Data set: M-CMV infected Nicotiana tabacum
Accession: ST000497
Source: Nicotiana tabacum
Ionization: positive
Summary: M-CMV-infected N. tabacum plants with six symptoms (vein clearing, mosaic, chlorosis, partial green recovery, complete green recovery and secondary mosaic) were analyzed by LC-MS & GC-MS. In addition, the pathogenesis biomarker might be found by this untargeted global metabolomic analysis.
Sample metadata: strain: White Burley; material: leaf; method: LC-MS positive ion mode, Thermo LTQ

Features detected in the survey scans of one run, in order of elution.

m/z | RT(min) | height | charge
441.4 | 4.05 | 1.3e4 | -
474.6 | 4.05 | 1.3e4 | -
454.4 | 4.06 | 2.8e4 | -
245.4 | 4.06 | 2.0e4 | -
476.3 | 4.06 | 1.9e4 | -
526.4 | 4.06 | 1.8e4 | -
523.4 | 4.06 | 1.7e4 | -
373.2 | 4.06 | 1.7e4 | -
519.3 | 4.06 | 1.5e4 | 1
146.1 | 4.06 | 1.5e4 | -
525.5 | 4.06 | 1.4e4 | -
292.3 | 4.07 | 3.7e4 | -
481.5 | 4.07 | 3.2e4 | 1
876.1 | 4.07 | 2.1e4 | -
418.6 | 4.07 | 1.8e4 | 1
548.2 | 4.07 | 1.8e4 | -
805.4 | 4.07 | 1.8e4 | 1
157.1 | 4.07 | 1.8e4 | -
880.2 | 4.07 | 1.7e4 | -
264.2 | 4.07 | 1.4e4 | -
879.4 | 4.07 | 1.3e4 | -
422.3 | 4.07 | 1.3e4 | -
394.3 | 4.07 | 1.3e4 | -
192.1 | 4.08 | 4.5e4 | -
116.0 | 4.08 | 3.4e4 | -
143.1 | 4.08 | 1.9e4 | -
339.4 | 4.08 | 1.3e4 | -
392.2 | 4.08 | 2.4e4 | -
175.1 | 4.08 | 1.6e4 | -
555.6 | 4.10 | 3.9e4 | -
824.2 | 4.10 | 5.2e4 | -
235.1 | 4.10 | 2.9e4 | -
243.2 | 4.10 | 2.0e4 | -
242.1 | 4.11 | 3.2e4 | -
820.6 | 4.11 | 2.2e4 | -
524.4 | 4.11 | 2.0e4 | -
249.2 | 4.12 | 3.5e4 | -
268.1 | 4.12 | 2.9e4 | -
269.2 | 4.12 | 2.9e4 | -
457.5 | 4.12 | 2.0e4 | -
874.1 | 4.12 | 1.3e4 | -
191.1 | 4.14 | 7.0e4 | -
92.2 | 4.14 | 3.2e4 | -
85.0 | 4.14 | 2.6e4 | -
104.0 | 4.15 | 2.2e4 | -
363.1 | 4.15 | 2.2e4 | -
148.1 | 4.15 | 1.6e4 | -
364.2 | 4.15 | 1.3e4 | -
292.3 | 4.16 | 3.2e4 | -
296.0 | 4.16 | 2.5e4 | -
251.2 | 4.16 | 2.0e4 | -
119.0 | 4.16 | 1.9e4 | -
80.2 | 4.16 | 1.4e4 | -
429.4 | 4.16 | 1.3e4 | -
124.0 | 4.17 | 4.6e4 | -
599.5 | 4.17 | 2.7e4 | -
305.2 | 4.17 | 4.6e4 | -
525.5 | 4.17 | 4.5e4 | 1
531.3 | 4.17 | 4.1e4 | -
299.3 | 4.17 | 3.8e4 | -
295.2 | 4.17 | 3.8e4 | -
532.2 | 4.17 | 2.3e4 | -
584.3 | 4.17 | 1.7e4 | -
291.3 | 4.17 | 1.7e4 | -
293.3 | 4.17 | 1.6e4 | -
340.2 | 4.17 | 1.6e4 | -
485.4 | 4.17 | 1.5e4 | -
585.4 | 4.17 | 1.4e4 | -
345.4 | 4.17 | 1.4e4 | -
530.6 | 4.17 | 1.3e4 | -
294.0 | 4.18 | 6.9e4 | -
216.2 | 4.18 | 6.4e4 | -
752.0 | 4.18 | 4.7e4 | 1
389.2 | 4.18 | 2.7e4 | -
238.2 | 4.18 | 2.5e4 | -
991.5 | 4.18 | 1.5e4 | -
587.5 | 4.18 | 1.3e4 | -
411.3 | 4.18 | 1.3e4 | -
805.3 | 4.19 | 5.4e4 | 1
241.2 | 4.19 | 4.3e4 | -
353.3 | 4.19 | 3.4e4 | -
389.4 | 4.19 | 3.1e4 | -
970.3 | 4.19 | 2.1e4 | 1
606.2 | 4.19 | 1.9e4 | -
827.4 | 4.19 | 1.5e4 | -
607.1 | 4.19 | 1.4e4 | -
420.4 | 4.19 | 2.7e4 | 1
634.2 | 4.19 | 2.1e4 | -
409.3 | 4.19 | 1.5e4 | -
555.5 | 4.20 | 3.0e4 | 1
363.3 | 4.20 | 1.8e4 | -
368.3 | 4.20 | 1.7e4 | -
594.2 | 4.20 | 1.7e4 | 1
837.1 | 4.21 | 2.5e4 | -
538.2 | 4.21 | 2.5e4 | -
547.7 | 4.22 | 6.6e4 | -
412.4 | 4.22 | 4.1e4 | -
341.4 | 4.22 | 4.1e4 | -
218.1 | 4.22 | 3.4e4 | -
859.5 | 4.22 | 1.4e4 | -
